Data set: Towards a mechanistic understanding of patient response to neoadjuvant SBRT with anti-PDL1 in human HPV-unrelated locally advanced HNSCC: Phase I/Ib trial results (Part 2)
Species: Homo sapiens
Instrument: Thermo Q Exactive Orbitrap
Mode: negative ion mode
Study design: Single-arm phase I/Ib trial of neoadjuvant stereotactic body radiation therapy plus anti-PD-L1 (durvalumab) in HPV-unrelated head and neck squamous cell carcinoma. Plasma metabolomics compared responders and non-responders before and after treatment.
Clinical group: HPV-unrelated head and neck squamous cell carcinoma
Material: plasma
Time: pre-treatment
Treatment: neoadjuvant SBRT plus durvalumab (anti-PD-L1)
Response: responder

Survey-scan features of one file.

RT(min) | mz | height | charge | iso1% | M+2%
4.65 | 365.003 | 5.1e3 | - | - | -
4.66 | 112.026 | 6.3e3 | - | - | -
4.66 | 196.072 | 4.8e3 | - | - | -
4.66 | 124.003 | 4.2e3 | - | - | -
4.67 | 202.902 | 6.6e3 | - | - | -
4.67 | 163.025 | 6.4e3 | - | - | -
4.67 | 121.014 | 6.0e3 | - | - | -
4.67 | 232.921 | 5.2e3 | - | - | -
4.67 | 434.724 | 4.3e3 | - | - | -
4.68 | 143.035 | 7.0e3 | - | - | -
4.68 | 172.105 | 6.6e3 | - | - | -
4.69 | 119.034 | 8.9e3 | - | - | -
4.69 | 202.072 | 5.4e3 | - | - | -
4.71 | 178.858 | 7.2e3 | - | - | -
4.71 | 138.055 | 4.7e3 | - | - | -
4.71 | 109.022 | 4.5e3 | - | - | -
4.71 | 187.888 | 4.2e3 | - | - | -
4.72 | 184.915 | 6.1e3 | - | - | -
4.72 | 242.825 | 6.0e3 | - | - | -
4.72 | 141.984 | 5.9e3 | - | - | -
4.72 | 183.933 | 5.1e3 | - | - | -
4.72 | 145.097 | 4.9e3 | - | - | -
4.72 | 178.962 | 4.7e3 | - | - | -
4.72 | 118.898 | 3.0e4 | - | - | -
4.72 | 131.035 | 1.7e4 | - | - | -
4.72 | 212.849 | 8.9e3 | - | - | -
4.72 | 144.044 | 8.3e3 | - | - | -
4.72 | 344.998 | 7.5e3 | - | - | -
4.72 | 134.046 | 7.4e3 | - | - | -
4.72 | 209.067 | 6.3e3 | - | - | -
4.72 | 175.071 | 6.2e3 | - | - | -
4.72 | 130.058 | 6.1e3 | - | - | -
4.72 | 172.997 | 6.1e3 | - | - | -
4.72 | 133.922 | 6.0e3 | - | - | -
4.72 | 174.860 | 5.9e3 | - | - | -
4.72 | 112.022 | 5.8e3 | - | - | -
4.72 | 173.056 | 5.8e3 | - | - | -
4.72 | 83.012 | 5.4e3 | - | - | -
4.72 | 156.954 | 5.3e3 | - | - | -
4.72 | 118.028 | 5.2e3 | - | - | -
4.72 | 344.005 | 5.2e3 | - | - | -
4.72 | 154.086 | 5.0e3 | - | - | -
4.73 | 170.081 | 5.4e3 | - | - | -
4.73 | 163.050 | 5.0e3 | - | - | -
4.73 | 172.141 | 4.9e3 | - | - | -
4.73 | 156.000 | 4.6e3 | - | - | -
4.74 | 166.025 | 7.0e3 | - | - | -
4.74 | 201.077 | 5.8e3 | - | - | -
4.74 | 100.014 | 5.8e3 | - | - | -
4.74 | 93.020 | 5.6e3 | - | - | -
4.77 | 152.034 | 6.5e3 | - | - | -
4.77 | 142.995 | 6.3e3 | - | - | -
4.77 | 234.975 | 5.9e3 | - | - | -
4.77 | 213.149 | 5.4e3 | - | - | -
4.77 | 162.055 | 5.3e3 | - | - | -
4.77 | 232.921 | 4.6e3 | - | - | -
4.77 | 126.863 | 4.3e3 | - | - | -
4.77 | 119.033 | 6.6e3 | - | - | -
4.77 | 111.038 | 5.3e3 | - | - | -
4.77 | 142.061 | 4.5e3 | - | - | -
4.78 | 181.072 | 5.1e3 | - | - | -
4.78 | 139.075 | 4.4e3 | - | - | -
4.79 | 117.019 | 8.2e3 | - | - | -
4.79 | 106.016 | 5.5e3 | - | - | -
4.80 | 134.023 | 4.9e3 | - | - | -
4.81 | 140.070 | 6.6e3 | - | - | -
4.81 | 243.909 | 6.6e3 | - | - | -
4.81 | 92.013 | 4.9e3 | - | - | -
4.81 | 306.960 | 4.7e3 | - | - | -
4.81 | 168.077 | 4.6e3 | - | - | -
4.82 | 131.035 | 1.6e4 | - | - | -
4.82 | 136.897 | 1.0e4 | - | - | -
4.82 | 124.003 | 5.2e3 | - | - | -
4.82 | 159.939 | 7.6e3 | - | - | -
4.82 | 133.998 | 6.7e3 | - | - | -
4.82 | 83.995 | 5.4e3 | - | - | -
4.84 | 156.056 | 4.4e3 | - | - | -
4.86 | 79.016 | 5.6e3 | - | - | -
4.86 | 154.013 | 4.9e3 | - | - | -
4.86 | 161.099 | 4.7e3 | - | - | -
4.86 | 153.041 | 4.8e3 | - | - | -
4.87 | 209.067 | 5.1e3 | - | - | -
4.88 | 169.122 | 5.8e3 | - | - | -
4.88 | 172.105 | 5.5e3 | - | - | -
4.90 | 178.858 | 6.2e3 | - | - | -
4.90 | 221.957 | 5.6e3 | - | - | -
4.90 | 139.075 | 5.5e3 | - | - | -
4.90 | 243.909 | 5.3e3 | - | - | -
4.90 | 161.937 | 5.3e3 | - | - | -
4.90 | 124.058 | 5.2e3 | - | - | -
4.90 | 136.971 | 5.0e3 | - | - | -
4.90 | 195.051 | 4.4e3 | - | - | -
4.90 | 369.982 | 4.3e3 | - | - | -
4.90 | 123.044 | 4.3e3 | - | - | -
4.91 | 163.025 | 4.7e3 | - | - | -
4.91 | 172.141 | 4.7e3 | - | - | -
4.91 | 167.070 | 4.3e3 | - | - | -
4.91 | 264.952 | 4.0e3 | - | - | -
4.92 | 178.962 | 3.9e3 | - | - | -
4.93 | 131.035 | 1.6e4 | - | - | -
4.93 | 171.076 | 4.0e3 | - | - | -
4.93 | 126.935 | 3.7e3 | - | - | -
4.95 | 209.067 | 5.1e3 | - | - | -
4.95 | 193.926 | 4.1e3 | - | - | -
4.98 | 107.037 | 3.7e3 | - | - | -
